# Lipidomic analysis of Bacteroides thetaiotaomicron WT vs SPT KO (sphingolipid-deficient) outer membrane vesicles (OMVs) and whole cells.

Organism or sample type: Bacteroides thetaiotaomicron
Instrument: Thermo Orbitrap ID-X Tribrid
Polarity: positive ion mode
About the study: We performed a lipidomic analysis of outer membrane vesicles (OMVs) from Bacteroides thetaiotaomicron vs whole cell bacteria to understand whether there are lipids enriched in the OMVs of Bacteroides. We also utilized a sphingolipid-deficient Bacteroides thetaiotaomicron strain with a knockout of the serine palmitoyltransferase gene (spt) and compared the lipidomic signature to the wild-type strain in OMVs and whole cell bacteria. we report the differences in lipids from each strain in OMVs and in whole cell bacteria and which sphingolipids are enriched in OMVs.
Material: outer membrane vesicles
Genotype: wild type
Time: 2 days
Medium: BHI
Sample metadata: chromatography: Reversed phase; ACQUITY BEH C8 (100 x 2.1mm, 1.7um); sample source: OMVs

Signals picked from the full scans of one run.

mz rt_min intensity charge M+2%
878.439 0.63 2.1e5 - -
619.343 0.63 1.9e5 - -
288.217 0.63 1.6e5 - -
294.228 0.63 1.4e5 - -
354.200 0.63 1.2e5 - -
250.116 0.63 1.1e5 - -
541.262 0.63 1.1e5 - -
328.160 0.63 8.5e4 - -
644.338 0.63 8.3e4 - -
344.182 0.63 6.7e4 - -
273.119 0.63 5.8e4 - -
674.386 0.64 1.7e5 - -
551.281 0.64 1.2e5 - -
529.298 0.64 1.2e5 - -
696.438 0.64 1.6e5 - -
833.416 0.65 5.3e4 - -
499.753 0.66 6.1e4 2 -
434.222 0.66 1.4e5 2 -
270.156 0.66 8.4e4 - -
292.248 0.66 6.0e4 1 -
740.464 0.66 5.4e4 1 -
610.356 0.67 5.4e4 1 -
249.121 1.47 7.8e4 - -
227.139 1.49 2.5e5 - -
243.134 1.82 5.2e4 - -
222.113 1.97 5.1e4 - -
262.098 2.02 7.1e4 - -
261.123 2.04 1.3e5 1 -
283.105 2.05 1.9e5 1 -
372.187 2.22 7.1e4 - -
698.408 2.29 7.4e4 1 9
416.213 2.30 1.2e5 1 -
264.217 2.32 8.2e4 - -
460.239 2.36 1.2e5 - -
228.196 2.39 1.1e5 1 -
566.312 2.40 1.3e5 - -
388.254 2.40 5.8e4 - -
360.192 2.41 1.0e5 1 -
372.132 2.41 5.4e4 1 -
233.126 2.43 9.9e4 1 -
566.813 2.43 9.0e4 2 -
504.265 2.45 1.8e5 - -
493.229 2.46 7.7e4 1 -
467.301 2.46 5.6e4 - -
432.280 2.50 1.5e5 1 -
490.286 2.50 5.6e4 - -
766.446 2.51 6.1e4 1 -
476.307 2.52 2.5e5 1 -
548.291 2.52 1.5e5 1 6
534.312 2.54 7.7e4 1 -
489.315 2.55 6.9e4 1 -
479.256 2.56 9.5e4 2 -
592.318 2.56 8.0e4 - -
610.356 2.56 4.9e4 1 -
434.222 2.56 1.3e5 2 -
652.403 2.58 6.3e4 1 -
260.222 2.59 2.5e5 - -
521.336 2.60 7.2e4 1 -
306.121 2.60 1.1e5 1 -
499.753 2.60 7.6e4 2 -
511.328 2.60 7.0e4 2 -
284.139 2.60 5.8e4 - -
578.338 2.61 5.5e4 1 -
520.333 2.63 3.3e5 - -
861.927 2.63 1.3e5 2 -
446.274 2.63 5.1e4 2 -
853.413 2.63 5.0e4 2 -
344.254 2.63 8.6e4 1 -
292.248 2.67 1.7e5 1 -
564.359 2.69 2.6e5 1 7
566.312 2.69 1.8e5 2 -
226.141 2.70 6.3e4 - -
833.416 2.71 6.2e4 2 -
333.121 2.71 1.4e5 1 -
311.139 2.71 7.2e4 1 -
256.227 2.73 1.2e5 1 -
288.253 2.73 1.3e5 1 -
608.385 2.74 1.8e5 1 9
224.128 2.75 1.4e5 - -
489.275 2.77 5.8e4 2 -
652.412 2.79 1.1e5 1 -
656.357 2.79 7.9e4 2 -
696.438 2.83 7.1e4 1 -
884.455 2.84 1.1e5 1 -
286.238 2.86 1.1e5 - -
439.292 2.86 7.9e4 - -
321.131 2.87 1.3e5 - -
740.464 2.87 5.5e4 1 -
224.128 2.89 1.3e5 - -
402.250 2.89 5.9e4 - -
588.294 2.89 5.3e4 2 -
577.303 2.90 1.1e5 2 -
256.227 2.91 1.6e5 1 -
318.264 2.92 1.7e5 1 -
360.213 2.92 5.1e4 - -
819.461 2.93 2.1e5 - -
224.128 2.95 1.4e5 - -
356.218 2.95 1.3e5 1 -
267.114 2.97 7.0e4 1 -
445.288 2.97 5.4e4 2 -
265.097 2.99 2.5e5 1 -
243.120 3.00 2.3e5 1 -
301.098 3.00 8.8e4 1 -
467.301 3.00 8.5e4 2 -
575.316 3.00 7.7e4 1 -
322.153 3.01 2.1e5 1 -
300.171 3.01 8.5e4 1 -
489.315 3.02 1.1e5 2 -
398.239 3.03 5.4e4 - -
318.264 3.03 1.6e5 1 -
804.911 3.03 5.2e4 2 -
641.330 3.04 7.2e4 1 -
511.328 3.05 9.0e4 2 -
302.269 3.05 1.9e5 1 -
323.206 3.05 1.8e5 1 -
821.441 3.05 1.5e5 1 14
270.243 3.06 2.5e5 1 -
533.341 3.06 6.0e4 2 -
345.188 3.06 5.4e4 1 -
820.457 3.07 1.8e5 1 6
390.203 3.07 5.0e4 - -
269.126 3.09 2.9e5 1 -
247.144 3.09 2.4e5 1 -
539.261 3.09 4.9e4 1 -
778.418 3.09 5.4e4 2 -
658.323 3.11 1.5e5 2 -
367.233 3.11 8.0e4 1 -
331.209 3.13 6.5e4 1 -
304.248 3.13 6.1e4 - -
270.243 3.13 1.5e5 - -
384.259 3.13 8.5e4 1 -
739.855 3.13 7.4e4 2 -
243.120 3.14 2.6e5 1 -
679.379 3.14 1.5e5 1 -
613.335 3.14 6.9e4 2 -
487.255 3.15 1.4e5 1 -
336.274 3.15 8.0e4 1 -
222.146 3.15 7.0e4 - -
356.137 3.16 9.8e4 1 -
254.173 3.17 2.2e5 - -
224.128 3.17 1.3e5 - -
257.136 3.17 9.7e4 - -
332.280 3.17 9.5e4 1 -
236.168 3.17 5.6e4 - -
456.280 3.17 5.0e4 - -
300.253 3.17 5.2e4 1 -
500.307 3.19 5.8e4 1 -
303.120 3.19 1.1e5 1 -
625.315 3.20 1.2e5 2 -
828.927 3.21 2.1e5 2 -
738.897 3.21 5.4e4 2 -
455.189 3.21 3.4e5 1 -
584.308 3.21 7.6e4 1 -
837.942 3.21 5.7e4 2 -
491.260 3.22 1.0e5 1 -
310.231 3.22 7.4e4 - -
420.259 3.22 6.1e4 - -
360.192 3.22 5.6e4 - -
388.235 3.23 1.3e5 1 -
375.192 3.23 9.6e4 - -
699.363 3.23 6.2e4 2 -
410.216 3.23 5.5e4 - -
496.898 3.23 5.2e4 - -
254.223 3.23 9.3e4 - -
609.361 3.24 3.3e5 1 8
442.301 3.24 1.7e5 1 -
236.168 3.24 5.9e4 - -
466.228 3.25 1.6e5 1 -
266.173 3.25 1.2e5 - -
449.202 3.25 8.1e4 - -
470.296 3.25 8.0e4 1 -
471.184 3.25 6.5e4 - -
562.821 3.25 1.6e5 2 -
561.285 3.25 1.3e5 2 -
464.286 3.25 9.7e4 1 -
255.076 3.26 6.4e4 - -
454.301 3.27 1.5e5 1 -
514.322 3.27 1.3e5 1 -
809.774 3.27 4.8e4 3 -
284.258 3.27 2.6e5 1 -
316.285 3.27 2.0e5 1 -
577.809 3.27 1.1e5 2 -
558.349 3.28 1.6e5 1 -
508.312 3.28 1.2e5 1 -
257.136 3.28 6.9e4 - -
261.160 3.29 3.1e5 1 -
498.327 3.29 3.3e5 1 -
249.196 3.29 8.1e4 - -
416.229 3.29 5.3e4 - -
602.375 3.30 1.7e5 1 -
552.338 3.30 1.3e5 1 -
236.072 3.30 5.9e4 - -
498.300 3.31 1.9e5 2 -
509.291 3.31 5.0e4 2 -
995.593 3.31 5.0e4 1 -
646.401 3.31 1.4e5 1 -
837.440 3.31 5.2e4 - -
398.275 3.32 2.1e5 1 -
596.364 3.32 1.1e5 1 -
381.248 3.33 1.6e5 1 -
690.427 3.33 1.3e5 1 -
362.160 3.33 2.9e5 1 -
1006.536 3.33 2.5e5 1 18
227.175 3.33 1.0e5 - -
367.115 3.33 6.0e4 - -
394.223 3.33 5.0e4 - -
640.391 3.34 9.2e4 1 -
337.198 3.34 8.1e4 - -
734.454 3.34 6.4e4 1 27
346.295 3.34 6.0e4 - -
333.100 3.34 5.5e4 - -
650.852 3.34 5.0e4 - -
800.467 3.35 8.0e4 1 -
674.432 3.35 3.2e5 1 -
442.301 3.35 2.6e5 1 -
711.904 3.35 2.2e5 2 -
483.769 3.35 1.5e5 2 -
983.557 3.35 1.4e5 1 19
988.512 3.35 9.2e4 1 -
425.275 3.35 6.4e4 - -
684.417 3.35 6.2e4 - -
718.459 3.36 1.7e5 1 -
308.222 3.36 1.5e5 - -
241.141 3.36 1.0e5 1 -
513.733 3.36 5.8e4 2 -
502.742 3.36 5.6e4 2 -
794.511 3.37 1.5e5 1 -
257.136 3.37 1.4e5 1 -
762.485 3.37 5.6e4 1 -
728.443 3.37 5.3e4 1 -
236.162 3.38 2.5e5 - -
366.107 3.38 7.4e4 - -
229.180 3.38 4.8e4 - -
685.428 3.39 2.1e5 1 11
557.221 3.39 8.4e4 1 -
389.251 3.39 7.4e4 - -
345.085 3.39 6.5e4 - -
371.062 3.39 5.4e4 - -
744.915 3.40 2.5e5 2 -
261.110 3.40 2.3e5 - -
535.239 3.40 6.0e4 1 -
426.074 3.40 5.5e4 - -
418.140 3.40 5.2e4 - -
357.188 3.41 6.2e4 - -
728.379 3.41 5.1e4 2 -
472.150 3.41 1.2e5 1 -
238.178 3.42 9.0e4 - -
300.074 3.43 8.1e4 - -
268.238 3.43 1.5e5 1 -
330.300 3.43 1.1e5 1 -
968.557 3.43 8.3e4 1 -
368.264 3.44 1.3e5 1 -
941.036 3.44 1.0e5 2 -
351.238 3.44 9.6e4 1 -
406.186 3.44 9.0e4 1 -
484.782 3.44 6.6e4 2 -
356.280 3.44 6.3e4 - -
316.285 3.45 3.0e5 1 -
699.408 3.45 1.6e5 1 9
293.085 3.45 1.4e5 - -
298.274 3.45 1.1e5 1 -
396.259 3.45 7.5e4 1 -
588.396 3.45 6.1e4 - -
369.071 3.45 5.5e4 - -
267.243 3.45 5.2e4 - -
377.037 3.45 5.1e4 - -
280.188 3.45 1.5e5 1 -
632.422 3.45 5.8e4 1 -
473.272 3.46 1.2e5 1 -
752.943 3.46 6.3e4 2 -
227.212 3.47 1.0e5 - -
227.070 3.47 7.4e4 - -
676.448 3.47 5.8e4 1 -
341.194 3.47 5.1e4 - -
373.186 3.48 2.2e5 1 -
360.311 3.48 1.7e5 1 -
328.285 3.48 1.1e5 1 -
255.157 3.48 5.5e4 - -
583.827 3.49 1.2e5 2 -
390.212 3.49 8.6e4 1 -
307.096 3.49 6.6e4 - -
393.285 3.49 5.6e4 - -
643.257 3.50 1.5e5 1 -
566.281 3.50 1.1e5 1 -
679.328 3.50 5.2e4 1 -
439.290 3.50 4.9e4 - -
456.317 3.51 1.7e5 1 -
501.267 3.51 1.8e5 1 -
358.228 3.51 7.0e4 - -
836.975 3.51 5.9e4 2 -
292.227 3.52 6.3e4 - -
244.191 3.53 1.7e5 1 -
258.206 3.53 1.6e5 1 -
273.206 3.53 7.2e4 - -
208.170 3.54 9.3e4 - -
240.196 3.54 8.5e4 1 -
314.117 3.54 7.4e4 - -
334.201 3.55 1.9e5 - -
255.159 3.55 7.1e4 - -
455.225 3.55 5.0e4 - -
425.311 3.55 2.3e5 1 -
298.178 3.55 1.1e5 - -
892.448 3.55 9.9e4 - -
229.180 3.55 9.3e4 - -
580.647 3.55 8.8e4 - -
901.949 3.55 7.2e4 2 -
588.396 3.55 7.2e4 - -
544.369 3.55 7.0e4 - -
898.941 3.55 6.9e4 2 -
242.211 3.55 6.3e4 - -
630.406 3.55 5.9e4 - -
880.955 3.56 3.0e5 2 -
211.169 3.56 2.5e5 1 -
883.963 3.56 2.4e5 2 -
632.422 3.56 6.5e4 1 -
385.218 3.56 6.2e4 - -
910.434 3.56 5.3e4 - -
399.236 3.56 5.1e4 - -
404.337 3.57 1.7e5 1 -
441.189 3.57 6.3e4 1 -
487.288 3.57 5.8e4 - -
729.294 3.57 2.8e5 1 -
372.244 3.57 9.0e4 - -
312.290 3.57 8.8e4 - -
330.300 3.58 3.0e5 1 -
652.318 3.58 2.1e5 1 -
297.076 3.58 1.2e5 - -
765.366 3.58 9.6e4 1 -
242.144 3.58 7.3e4 - -
657.273 3.58 6.0e4 - -
882.433 3.58 3.3e5 1 14
602.411 3.58 1.9e5 1 -
646.437 3.58 1.7e5 1 -
580.297 3.58 6.0e4 - -
570.385 3.58 4.9e4 - -
309.167 3.59 1.8e5 1 -
287.185 3.59 1.7e5 1 -
690.464 3.59 7.3e4 1 -
252.193 3.59 6.3e4 - -
427.209 3.60 3.3e5 1 -
451.230 3.60 2.7e5 1 -
429.248 3.60 1.6e5 1 -
294.204 3.60 1.6e5 1 -
374.327 3.60 1.1e5 1 -
223.133 3.60 9.2e4 - -
354.212 3.60 8.2e4 - -
342.300 3.60 7.8e4 - -
411.238 3.60 5.7e4 - -
311.185 3.60 5.5e4 - -
427.231 3.60 5.5e4 - -
262.178 3.60 5.4e4 - -
614.411 3.60 5.0e4 - -
529.262 3.60 2.2e5 1 -
426.306 3.60 2.1e5 1 -
300.157 3.60 7.0e4 - -
534.255 3.60 6.9e4 - -
371.239 3.60 6.9e4 - -
420.912 3.60 6.1e4 - -
233.154 3.60 5.8e4 - -
237.233 3.60 5.8e4 - -
243.084 3.61 5.8e4 - -
418.244 3.61 5.5e4 - -
449.253 3.61 5.1e4 - -
272.258 3.62 9.1e4 - -
379.195 3.62 6.1e4 - -
449.215 3.62 5.5e4 - -
514.359 3.62 1.5e5 1 -
243.099 3.62 8.3e4 - -
401.241 3.62 7.8e4 - -
317.136 3.62 7.5e4 - -
241.086 3.62 6.2e4 - -
582.385 3.62 5.5e4 1 -
609.388 3.63 3.2e5 1 -
510.306 3.63 3.0e5 1 -
233.190 3.63 2.4e5 1 -
332.162 3.63 2.2e5 - -
260.258 3.63 1.3e5 1 -
257.222 3.63 1.3e5 1 -
493.280 3.63 6.4e4 - -
277.143 3.63 5.7e4 - -
435.235 3.63 5.0e4 - -
524.307 3.63 4.9e4 - -
815.331 3.64 1.6e5 1 -
554.333 3.64 1.6e5 1 -
293.232 3.64 6.5e4 - -
354.285 3.64 5.9e4 - -
264.157 3.64 5.1e4 - -
667.896 3.64 4.9e4 - -
738.355 3.64 2.7e5 1 -
242.175 3.64 2.0e5 1 -
295.227 3.64 1.3e5 - -
598.359 3.65 6.8e4 1 -
237.233 3.65 5.8e4 - -
249.110 3.65 5.0e4 - -
353.230 3.66 1.7e5 1 -
348.990 3.66 1.6e5 - -
666.333 3.66 9.2e4 1 -
378.924 3.66 6.4e4 - -
245.201 3.66 5.8e4 - -
352.984 3.66 4.8e4 - -
